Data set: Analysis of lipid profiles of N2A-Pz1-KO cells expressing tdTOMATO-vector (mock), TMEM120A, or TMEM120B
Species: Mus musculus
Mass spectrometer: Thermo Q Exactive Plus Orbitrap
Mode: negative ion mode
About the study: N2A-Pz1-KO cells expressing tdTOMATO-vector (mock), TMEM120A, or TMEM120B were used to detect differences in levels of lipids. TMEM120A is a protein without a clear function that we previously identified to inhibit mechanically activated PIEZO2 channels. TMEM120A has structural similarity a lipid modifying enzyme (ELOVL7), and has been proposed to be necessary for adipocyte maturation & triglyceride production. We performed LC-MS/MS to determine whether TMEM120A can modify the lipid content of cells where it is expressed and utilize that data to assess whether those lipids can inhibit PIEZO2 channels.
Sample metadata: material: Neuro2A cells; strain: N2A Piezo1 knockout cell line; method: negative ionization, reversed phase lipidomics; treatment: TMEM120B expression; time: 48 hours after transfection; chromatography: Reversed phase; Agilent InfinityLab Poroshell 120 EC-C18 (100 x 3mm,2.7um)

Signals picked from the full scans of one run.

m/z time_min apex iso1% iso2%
673.600 11.63 1.0e5 - -
503.213 11.63 9.3e4 - -
429.320 11.64 2.0e5 - -
421.210 11.64 2.0e5 32 -
216.038 11.64 1.1e5 - -
280.949 11.64 8.0e4 - -
429.051 11.65 3.3e5 - -
281.097 11.65 3.2e5 - -
401.289 11.65 2.8e5 - -
749.495 11.65 2.8e5 - -
346.265 11.65 2.4e5 - -
379.233 11.65 1.8e5 - -
439.237 11.65 1.3e5 - -
925.524 11.65 9.5e4 - -
551.504 11.65 9.4e4 - -
385.280 11.66 3.3e5 - -
371.328 11.66 2.8e5 - -
453.335 11.66 2.6e5 - -
435.259 11.66 1.7e5 - -
430.373 11.66 1.6e5 - -
327.290 11.66 1.3e5 - -
428.324 11.66 1.2e5 - -
455.332 11.66 1.2e5 - -
494.361 11.66 1.1e5 - -
328.257 11.66 1.1e5 - -
269.212 11.66 8.5e4 - -
351.186 11.66 8.1e4 - -
233.082 11.66 8.0e4 - -
423.260 11.66 7.4e4 - -
380.229 11.66 6.4e4 - -
420.247 11.66 6.4e4 - -
403.285 11.67 2.6e5 - -
415.265 11.67 1.8e5 - -
459.272 11.67 8.8e4 - -
328.236 11.67 5.8e4 - -
636.505 11.68 8.7e4 - -
361.264 11.68 7.8e4 - -
463.012 11.69 2.8e5 - -
339.207 11.69 2.8e5 - -
528.261 11.69 1.6e5 - -
